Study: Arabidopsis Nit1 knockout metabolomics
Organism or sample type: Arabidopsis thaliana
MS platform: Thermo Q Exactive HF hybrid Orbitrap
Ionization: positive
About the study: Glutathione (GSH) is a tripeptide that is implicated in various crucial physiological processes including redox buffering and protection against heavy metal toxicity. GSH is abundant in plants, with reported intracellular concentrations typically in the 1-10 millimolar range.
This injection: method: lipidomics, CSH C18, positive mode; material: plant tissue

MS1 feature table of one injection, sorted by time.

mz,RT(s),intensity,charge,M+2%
852.6487,366,6.7e5,1,26
696.6157,366,4.4e5,-,-
366.2643,366,1.2e6,-,-
805.5813,367,5.1e6,1,-
800.6252,367,3.2e6,-,-
907.5342,367,2.6e6,1,26
814.6332,367,1.3e6,-,-
891.5286,367,8.2e5,-,-
478.3898,367,7.5e5,-,-
341.3056,367,4.4e5,-,-
845.6821,368,1.1e6,1,-
856.6073,368,8.8e5,-,-
214.0743,368,6.0e5,-,-
898.5517,369,4.2e6,1,-
980.6478,369,3.6e6,1,54
748.6609,369,2.8e6,1,19
994.6651,369,1.8e6,1,66
1008.6816,369,9.6e5,-,-
886.2617,369,6.2e5,-,-
879.5196,369,4.6e5,-,-
1089.7112,369,4.5e5,1,-
953.6011,369,4.5e5,1,-
223.6323,370,4.4e6,2,-
834.5309,370,7.0e5,1,-
223.3889,370,3.6e6,2,-
223.6393,370,2.5e6,2,-
861.8022,370,6.0e5,-,-
615.2463,370,5.5e5,-,-
928.1321,370,4.6e5,-,-
1009.6855,371,7.9e5,-,-
223.1303,371,4.8e5,-,-
720.5538,371,1.5e6,-,-
878.5216,372,5.7e5,-,-
838.6574,372,3.7e6,1,-
751.5514,372,2.3e6,1,-
852.6703,372,9.3e5,1,-
721.5581,372,6.2e5,-,-
568.4284,373,5.2e5,-,-
214.0998,373,9.4e5,-,-
814.6332,375,3.7e6,1,12
915.5260,375,2.9e6,1,42
870.6224,375,1.8e6,1,20
840.6607,375,6.6e5,-,-
584.5258,375,4.5e5,-,-
747.6092,375,4.3e5,-,-
448.8411,375,5.6e5,2,-
746.5709,376,6.4e5,1,-
896.6742,376,5.9e5,1,-
714.6564,376,4.9e5,1,-
597.5406,376,4.8e5,1,-
543.4933,376,1.2e6,1,8
766.6522,376,9.4e5,1,-
203.1796,376,7.6e5,-,-
826.6782,376,7.6e5,1,-
217.1952,376,7.3e5,1,-
939.5496,376,6.4e5,1,43
748.6157,376,6.1e5,-,-
407.3679,376,5.8e5,-,-
475.4306,376,5.6e5,1,-
279.1528,376,5.3e5,-,-
285.2582,376,5.2e5,-,-
353.3207,376,5.1e5,1,-
135.1169,376,4.3e5,-,-
760.6995,377,1.1e6,1,-
339.3054,377,4.7e5,-,-
789.6169,378,3.0e6,1,19
552.4333,378,1.4e6,1,-
907.5346,378,1.2e6,1,23
810.6016,378,1.1e6,1,8
866.5894,378,7.8e5,1,-
800.6604,378,6.5e5,1,-
822.6445,378,5.1e5,-,-
759.6767,378,5.0e5,-,-
191.0706,378,4.4e5,-,-
535.4311,378,4.4e5,1,-
552.5150,378,6.2e5,-,-
214.1021,379,1.4e6,-,-
214.1056,379,5.7e5,-,-
313.2740,380,4.9e6,1,-
337.2740,380,4.1e6,1,-
638.5737,380,2.9e6,1,12
631.4708,380,2.3e6,1,13
593.5150,380,2.0e6,1,-
867.5430,380,1.6e6,1,20
152.6324,380,1.4e6,-,-
152.6364,380,8.5e5,-,-
271.2424,380,8.4e5,1,-
782.6459,380,6.8e5,-,-
263.2371,380,6.4e5,-,-
683.4840,380,6.0e5,1,-
663.4544,380,6.0e5,-,-
152.8832,380,5.5e5,-,-
153.8712,380,4.8e5,-,-
753.6190,380,6.4e5,1,-
673.4558,380,5.3e5,1,46
931.5951,381,4.6e5,1,-
131.1630,382,1.4e6,-,-
878.6703,383,1.8e6,1,19
856.6887,383,1.4e6,1,-
798.6016,384,6.5e5,1,-
852.6549,385,2.4e6,1,16
794.5686,385,1.8e6,1,-
830.6728,385,1.7e6,1,20
407.3678,385,7.9e5,1,-
1047.6976,385,5.3e5,1,24
769.4874,385,5.0e5,1,-
816.5496,385,4.7e5,1,-
887.5688,385,4.7e5,-,-
840.6495,385,1.4e6,1,17
892.6074,385,1.3e6,1,18
866.6648,385,8.0e5,1,-
753.6183,385,5.6e5,1,-
748.6611,386,1.9e6,1,20
891.5650,386,9.0e5,-,-
1021.6821,386,6.1e5,1,-
914.5890,386,4.9e5,1,-
545.5091,386,3.2e6,1,11
339.3052,386,5.2e5,1,-
578.5306,387,5.5e5,-,-
163.1331,388,1.8e6,1,-
131.1625,388,1.7e6,-,-
552.5147,388,8.9e5,1,-
652.6727,388,9.6e5,1,-
662.5717,388,8.0e5,1,-
410.7784,388,7.2e5,2,-
223.3818,388,6.8e5,2,-
875.5706,388,4.7e5,1,-
915.5256,389,4.9e6,1,40
892.5352,389,4.0e6,-,-
1000.7374,389,6.3e5,1,-
980.6485,389,6.2e5,1,58
223.6324,389,4.5e5,-,-
279.1527,390,6.2e5,-,-
751.5517,390,4.0e6,1,17
768.5785,390,1.5e6,1,20
214.1019,391,1.1e6,-,-
773.5338,391,9.1e5,1,16
420.8099,392,4.4e5,2,-
641.5126,392,5.1e6,1,9
165.1277,392,3.5e6,1,-
568.4285,392,3.4e6,-,-
880.6309,392,1.1e6,1,26
781.5817,392,1.1e6,1,12
413.2668,392,1.1e6,1,-
862.6182,392,1.0e6,1,21
854.6651,392,8.0e5,1,-
679.5698,392,6.2e5,1,-
902.6111,392,5.2e5,1,-
696.5920,393,2.2e6,1,14
701.5493,393,9.1e5,1,13
858.6233,393,9.1e5,-,-
302.1449,393,7.9e5,-,-
679.6190,394,5.0e6,-,-
737.6221,394,3.2e6,1,18
679.4323,394,1.2e6,1,-
617.6030,394,7.1e5,1,-
782.6458,394,6.4e5,1,-
859.6265,394,4.7e5,1,-
805.6129,394,6.6e5,1,-
846.5994,395,6.7e5,-,-
1029.7018,395,4.8e5,1,26
434.8254,396,5.7e5,-,-
824.6177,396,2.9e6,1,14
753.6174,396,9.3e5,1,17
807.5937,396,7.5e5,1,-
702.6023,397,3.9e6,1,13
654.6043,397,3.5e6,1,10
562.5356,397,3.1e6,1,10
695.6141,397,2.9e6,1,-
848.6599,397,2.4e6,1,13
826.6779,397,2.1e6,1,18
236.1679,397,2.0e6,1,-
800.6581,397,2.0e6,1,-
748.6612,397,1.9e6,1,15
730.6511,397,1.9e6,1,-
363.2687,397,1.8e6,1,-
676.5858,397,1.6e6,1,13
820.5851,397,1.5e6,1,15
822.6444,397,1.1e6,1,-
735.6068,397,1.0e6,1,-
285.2581,397,9.3e5,1,-
767.6563,397,6.9e5,-,-
842.5654,397,5.8e5,1,-
475.4306,397,4.7e5,-,-
327.3050,397,1.5e6,1,-
580.5462,397,1.4e6,1,12
585.5015,397,1.4e6,1,-
635.6140,397,7.4e5,1,-
769.4875,397,5.6e5,1,-
463.4305,397,5.3e5,-,-
608.5785,397,5.2e5,1,-
279.1528,398,5.7e5,-,-
751.5516,399,1.3e6,1,12
629.5127,399,8.8e5,1,-
807.6300,399,5.7e5,1,-
131.1626,399,1.5e6,-,-
624.5573,399,1.2e6,1,13
578.6607,400,1.6e6,1,6
478.3901,400,9.6e5,1,-
209.0811,400,7.6e5,-,-
191.0706,400,7.2e5,-,-
766.6527,401,4.2e6,-,-
812.6939,401,2.9e6,1,20
805.5900,401,2.0e6,1,25
811.6728,401,1.6e6,-,-
788.6091,401,1.3e6,-,-
151.0755,401,1.0e6,-,-
489.3736,401,9.4e5,1,-
395.3679,401,7.8e5,1,-
463.3578,401,6.9e5,1,-
847.5750,401,6.6e5,1,53
421.3107,401,6.5e5,1,-
203.1796,401,5.6e5,-,-
625.4987,401,5.3e5,1,-
395.2951,401,5.2e5,1,-
219.1385,401,4.7e5,-,-
840.6132,401,4.6e5,1,-
259.2423,401,4.6e5,-,-
367.2674,401,4.6e5,-,-
355.2637,401,4.5e5,-,-
177.1641,401,4.5e5,-,-
857.6039,401,4.5e5,-,-
423.3265,401,4.5e5,-,-
393.3522,401,4.4e5,-,-
257.2267,401,4.4e5,-,-
191.1069,401,3.2e6,1,-
407.3678,401,1.5e6,1,-
599.4830,401,1.4e6,1,8
339.3051,401,1.2e6,1,-
667.5455,401,1.2e6,1,19
531.4208,401,1.1e6,1,-
205.1227,401,9.6e5,-,-
557.4364,401,8.5e5,1,-
748.6152,401,6.5e5,-,-
217.1953,401,5.9e5,-,-
187.4026,401,5.2e5,-,-
287.2009,401,5.0e5,-,-
1024.7477,401,4.9e5,1,-
325.2896,401,4.8e5,-,-
475.4309,401,1.2e6,1,-
271.2424,401,8.2e5,1,-
543.4931,401,6.1e5,1,-
196.1617,401,5.6e5,2,-
1029.7026,401,5.6e5,1,35
327.2325,401,5.5e5,-,-
353.3208,401,4.7e5,-,-
529.4047,401,4.5e5,-,-
480.5145,402,3.1e6,1,9
679.6190,402,4.3e6,-,-
732.6664,402,1.2e6,1,20
892.6860,403,2.6e6,1,18
697.6293,403,1.6e6,-,-
708.6511,403,8.0e5,1,-
834.6006,403,4.6e5,1,-
870.7045,403,4.9e6,1,19
812.6182,403,2.6e6,1,16
698.6321,403,1.2e6,-,-
156.1134,403,9.3e5,-,-
816.6491,403,5.3e5,1,-
862.6178,403,4.6e5,1,-
492.4417,403,4.6e5,-,-
475.4152,404,4.6e6,1,6
531.4778,404,1.4e6,1,-
419.3524,404,2.0e6,1,-
576.5368,404,1.5e6,1,-
214.0743,404,7.6e5,-,-
137.1234,404,7.0e5,-,-
575.5162,404,4.8e5,-,-
695.6139,404,7.3e5,1,-
730.6512,404,5.4e5,1,-
165.1277,404,4.9e5,-,-
129.1024,404,4.4e5,-,-
699.6359,404,4.4e5,-,-
682.6358,405,4.1e6,1,14
907.5959,405,2.0e6,1,21
163.1331,405,1.8e6,-,-
591.4969,407,2.4e6,1,-
586.5415,407,1.9e6,1,10
551.5039,407,9.4e5,1,-
891.5404,407,5.0e5,1,-
751.5514,407,4.9e5,1,-
410.7785,407,4.5e5,2,-
214.1021,408,1.3e6,-,-
233.1125,408,5.4e5,-,-
751.6389,410,1.0e6,1,14
786.6761,410,1.0e6,1,-
791.6315,410,8.1e5,1,-
617.5125,410,3.9e6,1,9
758.2229,410,2.3e6,1,67
748.6613,410,1.6e6,1,19
693.5654,410,1.2e6,1,10
552.4334,410,1.2e6,-,-
411.7863,410,9.1e5,1,-
577.5196,410,5.2e5,1,-
753.6158,410,5.0e5,1,-
869.6838,410,8.1e5,-,-
822.5655,410,5.1e5,-,-
313.2741,410,4.9e5,-,-
894.6201,411,3.1e6,1,14
749.6236,411,1.3e6,1,-
796.6098,411,7.9e5,1,-
688.6094,411,7.9e5,1,-
1049.7129,411,5.7e5,1,-
767.6333,411,5.5e5,1,-
842.6648,412,2.4e6,1,-
784.6612,412,1.6e6,1,-
191.1069,412,1.6e6,1,-
916.6029,412,9.2e5,1,-
366.2644,412,1.7e6,-,-
697.6296,412,8.4e5,-,-
1002.7542,412,7.1e5,1,11
789.6169,412,6.4e5,1,-
976.7384,412,5.5e5,1,-
550.6297,412,5.3e5,1,-
732.6669,413,2.7e6,1,19
664.6251,413,2.5e6,1,12
1023.6992,413,1.1e6,-,-
412.2880,413,5.4e5,-,-
695.6142,413,4.8e5,1,-
686.6073,413,1.3e6,1,-
424.7941,414,1.2e6,2,-
714.6564,414,9.6e5,1,17
737.6223,414,1.5e6,1,-
638.6089,414,1.4e6,1,10
617.6032,414,9.6e5,1,9
660.5916,414,6.8e5,1,-
848.5811,414,5.6e5,1,-
675.6071,414,4.6e5,1,-
876.7037,415,5.6e5,1,32
857.6283,416,1.7e6,1,24
682.6359,416,8.9e5,1,-
704.6178,416,7.1e5,1,-
279.1528,416,5.9e5,-,-
850.6757,416,1.4e6,1,108
828.6939,416,9.1e5,1,20
678.6028,416,5.6e5,-,-
656.6201,417,9.1e5,1,13
188.0551,417,7.0e5,-,-
805.6120,417,5.4e5,1,-
812.6185,417,5.3e5,1,-
668.6198,417,4.6e5,1,-
564.6452,417,8.9e5,1,-
887.5692,417,8.2e5,1,-
901.5491,418,2.0e6,1,34
923.5306,418,5.9e5,1,21
413.2668,419,1.4e6,1,-
659.5023,419,6.0e5,1,-
226.9516,419,4.4e5,-,-
695.6137,419,4.3e5,1,-
848.6161,421,2.2e6,1,9
324.2173,421,1.4e6,-,-
156.1134,421,1.1e6,-,-
821.6806,421,1.1e6,1,17
648.5363,421,9.2e5,1,-
870.5988,421,6.5e5,-,-
828.6399,421,1.2e6,-,-
141.0006,422,4.2e6,-,-
163.1331,422,1.8e6,-,-
214.1020,422,1.4e6,-,-
816.7242,423,3.1e6,1,19
494.5302,423,9.7e5,1,-
906.7015,423,6.7e5,1,-
882.6440,423,5.5e5,1,25
822.6001,424,3.0e6,1,14
1049.7127,424,1.8e6,1,22
880.6859,424,1.8e6,1,15
858.7042,424,1.4e6,1,-
868.6814,424,1.2e6,1,19
844.5813,424,9.0e5,1,16
806.5350,424,6.6e5,1,-
700.6471,424,4.5e5,1,-
141.0006,425,4.1e6,-,-
679.6189,426,1.2e6,1,15
789.6164,426,2.3e6,1,23
798.6409,426,1.9e6,1,-
749.6236,426,1.6e6,1,18
737.6222,426,8.1e5,1,-
1024.7602,426,5.8e5,1,49
803.5968,426,1.3e6,-,-
746.6100,426,1.1e6,-,-
214.0804,427,1.9e6,-,-
411.7862,427,6.0e5,2,-
804.6007,428,8.4e5,-,-
434.8254,428,7.0e5,2,-
129.1024,428,4.5e5,-,-
805.6848,429,5.0e6,1,19
800.7294,429,3.8e6,1,19
680.7039,429,8.9e5,1,-
615.5805,429,5.8e5,1,-
697.6296,429,8.0e5,-,-
828.7602,429,5.4e5,1,27
765.6920,430,4.3e6,1,19
845.6278,430,1.6e6,1,15
209.0811,430,8.7e5,-,-
350.2547,430,8.5e5,-,-
698.6329,430,5.3e5,-,-
1057.7329,430,4.6e5,-,-
470.4364,431,2.7e6,1,6
688.6228,432,6.1e5,-,-
840.6729,433,2.4e6,1,16
